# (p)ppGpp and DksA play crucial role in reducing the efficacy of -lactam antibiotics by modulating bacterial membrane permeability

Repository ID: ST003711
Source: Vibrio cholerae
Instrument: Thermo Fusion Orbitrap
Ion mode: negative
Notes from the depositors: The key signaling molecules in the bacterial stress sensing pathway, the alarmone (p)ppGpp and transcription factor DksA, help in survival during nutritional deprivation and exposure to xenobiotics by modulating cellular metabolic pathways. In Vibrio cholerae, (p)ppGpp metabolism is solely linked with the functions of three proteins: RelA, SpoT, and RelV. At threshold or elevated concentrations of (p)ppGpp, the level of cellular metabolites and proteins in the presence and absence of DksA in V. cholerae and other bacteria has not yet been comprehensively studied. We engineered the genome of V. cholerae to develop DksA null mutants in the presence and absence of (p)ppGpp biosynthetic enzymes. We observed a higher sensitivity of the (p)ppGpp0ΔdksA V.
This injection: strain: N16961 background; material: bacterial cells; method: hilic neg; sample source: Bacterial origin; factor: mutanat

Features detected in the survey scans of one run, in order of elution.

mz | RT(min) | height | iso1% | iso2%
117.034 | 3.72 | 1.4e4 | - | -
461.030 | 3.72 | 1.1e4 | - | -
554.947 | 3.72 | 7.6e3 | - | -
187.109 | 3.72 | 6.7e3 | - | -
229.156 | 3.72 | 6.7e3 | - | -
641.918 | 3.72 | 6.3e3 | - | -
608.877 | 3.72 | 6.0e3 | - | -
646.851 | 3.72 | 5.5e3 | - | -
252.952 | 3.75 | 1.7e4 | - | -
185.007 | 3.75 | 7.3e3 | - | -
201.125 | 3.75 | 6.0e3 | - | -
279.858 | 3.78 | 3.8e4 | - | -
277.861 | 3.78 | 3.8e4 | - | -
310.958 | 3.78 | 3.3e4 | - | -
216.945 | 3.78 | 1.9e4 | - | -
214.996 | 3.78 | 1.6e4 | - | -
420.867 | 3.78 | 1.5e4 | - | -
154.975 | 3.78 | 1.5e4 | - | -
281.855 | 3.78 | 1.4e4 | - | -
442.849 | 3.78 | 1.3e4 | - | -
294.984 | 3.78 | 9.3e3 | - | -
222.963 | 3.78 | 9.2e3 | - | -
243.881 | 3.78 | 7.5e3 | - | -
428.985 | 3.78 | 6.9e3 | - | -
193.816 | 3.78 | 6.7e3 | - | -
415.934 | 3.78 | 6.7e3 | - | -
136.997 | 3.78 | 6.5e3 | - | -
250.908 | 3.78 | 5.9e3 | - | -
536.751 | 3.78 | 5.7e3 | - | -
270.893 | 3.78 | 5.2e3 | - | -
346.935 | 3.80 | 3.6e4 | - | -
458.823 | 3.80 | 2.2e4 | - | -
348.914 | 3.80 | 2.1e4 | - | -
212.934 | 3.80 | 2.0e4 | - | -
460.820 | 3.80 | 2.0e4 | - | -
384.890 | 3.80 | 1.9e4 | - | -
296.100 | 3.80 | 1.8e4 | - | -
266.882 | 3.80 | 1.7e4 | - | -
348.932 | 3.80 | 1.7e4 | - | -
288.864 | 3.80 | 1.6e4 | - | -
332.940 | 3.80 | 1.2e4 | - | -
235.919 | 3.80 | 1.2e4 | - | -
200.981 | 3.80 | 1.2e4 | - | -
151.039 | 3.80 | 1.1e4 | - | -
444.846 | 3.80 | 1.1e4 | - | -
199.022 | 3.80 | 1.1e4 | - | -
368.917 | 3.80 | 1.1e4 | - | -
422.865 | 3.80 | 1.1e4 | - | -
306.025 | 3.80 | 9.8e3 | - | -
498.777 | 3.80 | 9.6e3 | - | -
330.961 | 3.80 | 8.7e3 | - | -
386.888 | 3.80 | 8.6e3 | - | -
480.805 | 3.80 | 7.4e3 | - | -
462.818 | 3.80 | 7.2e3 | - | -
214.931 | 3.80 | 6.9e3 | - | -
314.867 | 3.80 | 6.6e3 | - | -
518.779 | 3.80 | 6.2e3 | - | -
240.935 | 3.80 | 6.2e3 | - | -
236.978 | 3.80 | 5.4e3 | - | -
417.931 | 3.80 | 5.2e3 | - | -
116.945 | 3.80 | 4.9e3 | - | -
238.937 | 3.83 | 3.5e4 | - | -
351.105 | 3.83 | 2.9e4 | - | -
230.905 | 3.83 | 2.5e4 | - | -
378.770 | 3.83 | 2.5e4 | - | -
338.817 | 3.83 | 2.5e4 | - | -
376.773 | 3.83 | 2.2e4 | - | -
176.975 | 3.83 | 2.0e4 | - | -
286.867 | 3.83 | 1.9e4 | - | -
117.003 | 3.83 | 1.9e4 | - | -
362.796 | 3.83 | 1.5e4 | - | -
241.884 | 3.83 | 1.4e4 | - | -
360.799 | 3.83 | 1.4e4 | - | -
117.006 | 3.83 | 1.3e4 | - | -
306.835 | 3.83 | 1.2e4 | - | -
534.753 | 3.83 | 1.1e4 | - | -
540.874 | 3.83 | 8.9e3 | - | -
532.756 | 3.83 | 8.8e3 | - | -
324.841 | 3.83 | 8.4e3 | - | -
117.357 | 3.83 | 8.2e3 | - | -
422.846 | 3.83 | 7.9e3 | - | -
116.683 | 3.83 | 7.6e3 | - | -
248.911 | 3.83 | 6.7e3 | - | -
456.698 | 3.83 | 6.4e3 | - | -
171.030 | 3.83 | 6.3e3 | - | -
296.895 | 3.83 | 6.3e3 | - | -
556.735 | 3.83 | 6.0e3 | - | -
527.823 | 3.83 | 5.6e3 | - | -
158.912 | 3.83 | 5.5e3 | - | -
302.841 | 3.86 | 4.2e4 | - | -
217.971 | 3.86 | 3.9e4 | - | -
304.838 | 3.86 | 3.2e4 | - | -
133.015 | 3.86 | 3.1e4 | - | -
201.997 | 3.86 | 3.0e4 | - | -
340.814 | 3.86 | 2.6e4 | - | -
264.885 | 3.86 | 2.5e4 | - | -
333.884 | 3.86 | 2.1e4 | - | -
335.881 | 3.86 | 2.1e4 | - | -
452.703 | 3.86 | 2.0e4 | - | -
436.729 | 3.86 | 1.7e4 | - | -
117.005 | 3.86 | 1.5e4 | - | -
380.768 | 3.86 | 1.3e4 | - | -
342.812 | 3.86 | 1.1e4 | - | -
496.779 | 3.86 | 9.8e3 | - | -
529.820 | 3.86 | 9.3e3 | - | -
248.019 | 3.86 | 9.3e3 | - | -
333.023 | 3.86 | 8.2e3 | - | -
234.158 | 3.86 | 7.7e3 | - | -
322.843 | 3.86 | 6.9e3 | - | -
364.794 | 3.86 | 6.4e3 | - | -
307.936 | 3.86 | 6.3e3 | - | -
398.773 | 3.86 | 6.1e3 | - | -
261.949 | 3.86 | 6.0e3 | - | -
336.914 | 3.86 | 5.9e3 | - | -
676.498 | 3.86 | 5.6e3 | - | -
416.744 | 3.86 | 5.5e3 | - | -
608.686 | 3.86 | 5.4e3 | - | -
406.873 | 3.86 | 5.2e3 | - | -
208.001 | 3.86 | 4.6e3 | - | -
266.090 | 3.89 | 5.6e4 | - | -
223.975 | 3.89 | 1.7e4 | - | -
526.636 | 3.89 | 1.3e4 | - | -
454.700 | 3.89 | 1.2e4 | - | -
299.905 | 3.89 | 1.2e4 | - | -
117.031 | 3.89 | 1.2e4 | - | -
512.659 | 3.89 | 1.1e4 | - | -
213.186 | 3.89 | 9.0e3 | - | -
312.869 | 3.89 | 9.0e3 | - | -
438.726 | 3.89 | 9.0e3 | - | -
414.747 | 3.89 | 8.5e3 | - | -
337.879 | 3.89 | 7.7e3 | - | -
524.638 | 3.89 | 7.5e3 | - | -
336.159 | 3.89 | 7.4e3 | - | -
514.656 | 3.89 | 6.0e3 | - | -
208.048 | 3.89 | 5.5e3 | - | -
662.522 | 3.89 | 4.8e3 | - | -
158.989 | 3.92 | 6.0e4 | - | -
186.019 | 3.92 | 4.1e4 | - | -
211.001 | 3.92 | 1.7e4 | - | -
528.633 | 3.92 | 1.3e4 | - | -
234.004 | 3.92 | 1.2e4 | - | -
434.732 | 3.92 | 1.1e4 | - | -
188.016 | 3.92 | 1.1e4 | - | -
317.910 | 3.92 | 9.6e3 | - | -
444.247 | 3.92 | 7.6e3 | - | -
246.073 | 3.92 | 6.4e3 | - | -
420.755 | 3.92 | 5.3e3 | - | -
225.972 | 3.92 | 5.3e3 | - | -
297.907 | 3.95 | 1.5e4 | - | -
450.706 | 3.95 | 1.4e4 | - | -
319.907 | 3.95 | 1.2e4 | - | -
181.048 | 3.95 | 1.2e4 | - | -
616.448 | 3.95 | 9.6e3 | - | -
168.858 | 3.95 | 7.9e3 | - | -
586.592 | 3.95 | 7.4e3 | - | -
259.952 | 3.95 | 7.2e3 | - | -
243.978 | 3.95 | 6.9e3 | - | -
508.665 | 3.95 | 6.5e3 | - | -
530.630 | 3.95 | 6.4e3 | - | -
242.790 | 3.98 | 2.1e4 | - | -
162.842 | 3.98 | 8.1e3 | - | -
602.565 | 3.98 | 7.8e3 | - | -
139.975 | 3.98 | 7.1e3 | - | -
600.568 | 3.98 | 6.9e3 | - | -
660.525 | 3.98 | 6.9e3 | - | -
988.109 | 3.98 | 6.5e3 | - | -
180.016 | 3.98 | 5.4e3 | - | -
292.838 | 3.98 | 5.4e3 | - | -
689.496 | 3.98 | 5.2e3 | - | -
658.527 | 3.98 | 5.1e3 | - | -
169.877 | 3.98 | 5.1e3 | - | -
93.046 | 4.01 | 3.2e4 | - | -
327.095 | 4.01 | 1.7e4 | - | -
166.860 | 4.01 | 9.1e3 | - | -
285.783 | 4.01 | 8.7e3 | - | -
584.594 | 4.01 | 8.6e3 | - | -
130.957 | 4.01 | 8.3e3 | - | -
686.386 | 4.01 | 8.1e3 | - | -
588.589 | 4.01 | 5.9e3 | - | -
972.134 | 4.01 | 5.8e3 | - | -
164.839 | 4.01 | 5.5e3 | - | -
252.970 | 4.01 | 5.3e3 | - | -
676.404 | 4.01 | 5.1e3 | - | -
538.521 | 4.04 | 1.2e4 | - | -
250.973 | 4.04 | 1.2e4 | - | -
510.661 | 4.04 | 1.1e4 | - | -
396.154 | 4.04 | 1.1e4 | - | -
990.105 | 4.04 | 9.0e3 | - | -
425.920 | 4.04 | 8.1e3 | - | -
986.111 | 4.04 | 6.1e3 | - | -
212.075 | 4.04 | 5.1e3 | - | -
450.611 | 4.04 | 5.0e3 | - | -
194.906 | 4.04 | 4.8e3 | - | -
340.729 | 4.04 | 4.8e3 | - | -
257.819 | 4.07 | 3.7e4 | - | -
129.092 | 4.07 | 3.0e4 | - | -
480.562 | 4.07 | 1.8e4 | - | -
240.793 | 4.07 | 1.4e4 | - | -
259.816 | 4.07 | 1.4e4 | - | -
234.081 | 4.07 | 1.2e4 | - | -
464.588 | 4.07 | 1.1e4 | - | -
244.787 | 4.07 | 1.0e4 | - | -
290.841 | 4.07 | 7.8e3 | - | -
338.689 | 4.07 | 5.8e3 | - | -
234.999 | 4.07 | 5.7e3 | - | -
278.822 | 4.07 | 5.4e3 | - | -
280.812 | 4.07 | 4.7e3 | - | -
260.762 | 4.10 | 3.1e4 | - | -
102.957 | 4.10 | 1.7e4 | - | -
146.966 | 4.10 | 1.5e4 | - | -
359.716 | 4.10 | 9.7e3 | - | -
598.477 | 4.10 | 6.8e3 | - | -
433.649 | 4.10 | 6.6e3 | - | -
236.971 | 4.10 | 6.5e3 | - | -
509.579 | 4.10 | 6.2e3 | - | -
388.658 | 4.10 | 6.0e3 | - | -
470.580 | 4.10 | 5.8e3 | - | -
199.072 | 4.10 | 5.8e3 | - | -
200.174 | 4.10 | 5.6e3 | - | -
185.022 | 4.13 | 5.7e4 | - | -
135.921 | 4.13 | 4.3e4 | - | -
255.822 | 4.13 | 3.7e4 | - | -
408.627 | 4.13 | 2.2e4 | - | -
250.145 | 4.13 | 1.7e4 | - | -
262.759 | 4.13 | 1.1e4 | - | -
704.358 | 4.13 | 9.3e3 | - | -
612.454 | 4.13 | 8.1e3 | - | -
314.731 | 4.13 | 6.8e3 | - | -
118.969 | 4.13 | 6.3e3 | - | -
702.360 | 4.13 | 6.1e3 | - | -
694.375 | 4.13 | 5.8e3 | - | -
348.925 | 4.13 | 5.6e3 | - | -
219.845 | 4.13 | 5.5e3 | - | -
85.999 | 4.13 | 5.2e3 | - | -
526.541 | 4.13 | 4.8e3 | - | -
94.925 | 4.16 | 5.6e4 | - | -
118.931 | 4.16 | 5.5e4 | - | -
120.928 | 4.16 | 1.9e4 | - | -
137.918 | 4.16 | 1.4e4 | - | -
466.585 | 4.16 | 1.3e4 | - | -
692.378 | 4.16 | 1.1e4 | - | -
125.035 | 4.16 | 9.5e3 | - | -
764.313 | 4.16 | 8.0e3 | - | -
283.786 | 4.16 | 7.8e3 | - | -
115.921 | 4.16 | 6.9e3 | - | -
560.487 | 4.16 | 6.9e3 | - | -
351.014 | 4.16 | 6.7e3 | - | -
104.954 | 4.16 | 6.6e3 | - | -
72.009 | 4.16 | 6.4e3 | - | -
165.022 | 4.16 | 5.6e3 | - | -
412.621 | 4.16 | 5.3e3 | - | -
342.726 | 4.16 | 4.8e3 | - | -
167.877 | 4.16 | 4.8e3 | - | -
670.413 | 4.16 | 4.6e3 | - | -
258.764 | 4.19 | 5.9e4 | - | -
334.694 | 4.19 | 5.0e4 | - | -
143.046 | 4.19 | 4.1e4 | - | -
318.720 | 4.19 | 2.5e4 | - | -
314.726 | 4.19 | 2.4e4 | - | -
482.559 | 4.19 | 2.3e4 | - | -
121.944 | 4.19 | 1.3e4 | - | -
542.515 | 4.19 | 1.2e4 | - | -
112.897 | 4.19 | 1.2e4 | - | -
404.632 | 4.19 | 1.1e4 | - | -
300.749 | 4.19 | 1.0e4 | - | -
468.583 | 4.19 | 9.9e3 | - | -
266.796 | 4.19 | 9.2e3 | - | -
248.973 | 4.19 | 9.1e3 | - | -
427.917 | 4.19 | 8.6e3 | - | -
486.554 | 4.19 | 6.8e3 | - | -
254.968 | 4.19 | 6.2e3 | - | -
203.104 | 4.19 | 6.1e3 | - | -
507.581 | 4.19 | 5.4e3 | - | -
984.114 | 4.19 | 5.3e3 | - | -
226.816 | 4.19 | 5.2e3 | - | -
114.934 | 4.19 | 5.1e3 | - | -
411.126 | 4.19 | 4.8e3 | - | -
316.723 | 4.22 | 3.6e4 | - | -
112.896 | 4.22 | 2.7e4 | - | -
406.630 | 4.22 | 2.1e4 | - | -
556.492 | 4.22 | 1.5e4 | - | -
630.425 | 4.22 | 1.3e4 | - | -
690.381 | 4.22 | 1.2e4 | - | -
706.355 | 4.22 | 1.1e4 | - | -
300.869 | 4.22 | 9.5e3 | - | -
672.410 | 4.22 | 7.9e3 | - | -
361.713 | 4.22 | 6.2e3 | - | -
474.222 | 4.22 | 4.9e3 | - | -
970.137 | 4.22 | 4.8e3 | - | -
372.988 | 4.22 | 4.8e3 | - | -
614.451 | 4.25 | 1.1e4 | - | -
186.829 | 4.25 | 1.1e4 | - | -
485.273 | 4.25 | 1.0e4 | - | -
162.940 | 4.25 | 9.3e3 | - | -
268.793 | 4.25 | 9.0e3 | - | -
632.422 | 4.25 | 8.2e3 | - | -
302.746 | 4.25 | 7.8e3 | - | -
276.825 | 4.25 | 7.8e3 | - | -
153.030 | 4.25 | 7.1e3 | - | -
196.073 | 4.25 | 6.2e3 | - | -
359.125 | 4.25 | 6.1e3 | - | -
634.419 | 4.25 | 5.9e3 | - | -
282.809 | 4.25 | 5.6e3 | - | -
280.052 | 4.28 | 2.7e4 | - | -
302.100 | 4.28 | 1.6e4 | - | -
288.084 | 4.28 | 1.4e4 | - | -
320.717 | 4.28 | 1.2e4 | - | -
708.352 | 4.28 | 8.5e3 | - | -
187.038 | 4.28 | 6.7e3 | - | -
417.101 | 4.28 | 6.2e3 | - | -
343.199 | 4.28 | 6.2e3 | - | -
173.004 | 4.28 | 5.5e3 | - | -
85.004 | 4.28 | 5.4e3 | - | -
127.015 | 4.28 | 5.4e3 | - | -
462.591 | 4.28 | 5.1e3 | - | -
341.745 | 4.28 | 4.6e3 | - | -
144.111 | 4.31 | 5.9e4 | - | -
256.767 | 4.31 | 4.6e4 | - | -
204.020 | 4.31 | 3.1e4 | - | -
513.150 | 4.31 | 2.0e4 | - | -
410.624 | 4.31 | 1.2e4 | - | -
551.105 | 4.31 | 9.9e3 | - | -
222.030 | 4.31 | 8.5e3 | - | -
478.565 | 4.31 | 7.8e3 | - | -
116.080 | 4.31 | 7.0e3 | - | -
152.986 | 4.31 | 6.8e3 | - | -
524.544 | 4.31 | 6.7e3 | - | -
158.127 | 4.31 | 6.2e3 | - | -
171.066 | 4.31 | 5.3e3 | - | -
330.700 | 4.34 | 4.0e4 | - | -
119.947 | 4.34 | 3.0e4 | - | -
336.692 | 4.34 | 2.3e4 | - | -
484.557 | 4.34 | 1.8e4 | - | -
540.518 | 4.34 | 1.5e4 | - | -
558.489 | 4.34 | 1.2e4 | - | -
554.495 | 4.34 | 1.1e4 | - | -
674.407 | 4.34 | 8.1e3 | - | -
394.650 | 4.34 | 7.8e3 | - | -
218.947 | 4.34 | 7.8e3 | - | -
300.086 | 4.34 | 7.5e3 | - | -
540.169 | 4.34 | 7.4e3 | - | -
187.047 | 4.34 | 6.2e3 | - | -
298.752 | 4.34 | 6.2e3 | - | -
600.475 | 4.34 | 5.5e3 | - | -
166.077 | 4.34 | 5.1e3 | - | -
124.001 | 4.34 | 5.1e3 | - | -
164.035 | 4.34 | 4.7e3 | - | -
256.903 | 4.37 | 2.0e4 | - | -
392.653 | 4.37 | 1.5e4 | - | -
390.655 | 4.37 | 1.3e4 | - | -
688.383 | 4.37 | 1.3e4 | - | -
332.833 | 4.37 | 1.1e4 | - | -
229.119 | 4.37 | 9.5e3 | - | -
330.836 | 4.37 | 9.1e3 | - | -
357.719 | 4.37 | 8.3e3 | - | -
240.929 | 4.37 | 7.3e3 | - | -
312.734 | 4.37 | 6.3e3 | - | -
480.698 | 4.37 | 6.2e3 | - | -
628.428 | 4.37 | 5.9e3 | - | -
248.044 | 4.37 | 5.6e3 | - | -
314.862 | 4.37 | 5.6e3 | - | -
466.012 | 4.37 | 5.5e3 | - | -
166.833 | 4.37 | 5.1e3 | - | -
298.157 | 4.37 | 5.0e3 | - | -
224.166 | 4.37 | 4.8e3 | - | -
214.049 | 4.40 | 2.8e4 | - | -
232.083 | 4.40 | 1.7e4 | - | -
188.046 | 4.40 | 1.2e4 | - | -
206.017 | 4.40 | 9.9e3 | - | -
240.001 | 4.40 | 9.3e3 | - | -
246.074 | 4.40 | 8.8e3 | - | -
203.087 | 4.40 | 8.4e3 | - | -
464.015 | 4.40 | 7.5e3 | - | -
108.021 | 4.40 | 7.3e3 | - | -
198.075 | 4.40 | 7.0e3 | - | -
406.765 | 4.40 | 6.2e3 | - | -
213.150 | 4.40 | 5.6e3 | - | -
227.937 | 4.40 | 5.5e3 | - | -
112.023 | 4.40 | 5.3e3 | - | -
261.893 | 4.40 | 5.2e3 | - | -
238.004 | 4.42 | 2.5e4 | - | -
248.033 | 4.42 | 2.0e4 | - | -
151.061 | 4.42 | 1.8e4 | - | -
294.179 | 4.42 | 1.0e4 | - | -
159.066 | 4.42 | 9.0e3 | - | -
229.083 | 4.42 | 8.9e3 | - | -
182.970 | 4.42 | 8.9e3 | - | -
132.030 | 4.42 | 7.9e3 | - | -
232.059 | 4.42 | 5.1e3 | - | -
118.041 | 4.42 | 4.8e3 | - | -
201.968 | 4.45 | 3.7e4 | - | -
349.125 | 4.45 | 2.8e4 | - | -
185.994 | 4.45 | 2.3e4 | - | -
203.965 | 4.45 | 1.3e4 | - | -
258.900 | 4.45 | 6.9e3 | - | -
213.013 | 4.45 | 6.7e3 | - | -
277.015 | 4.45 | 6.1e3 | - | -
354.106 | 4.48 | 3.1e4 | - | -
308.099 | 4.48 | 1.7e4 | - | -
411.127 | 4.48 | 1.2e4 | - | -
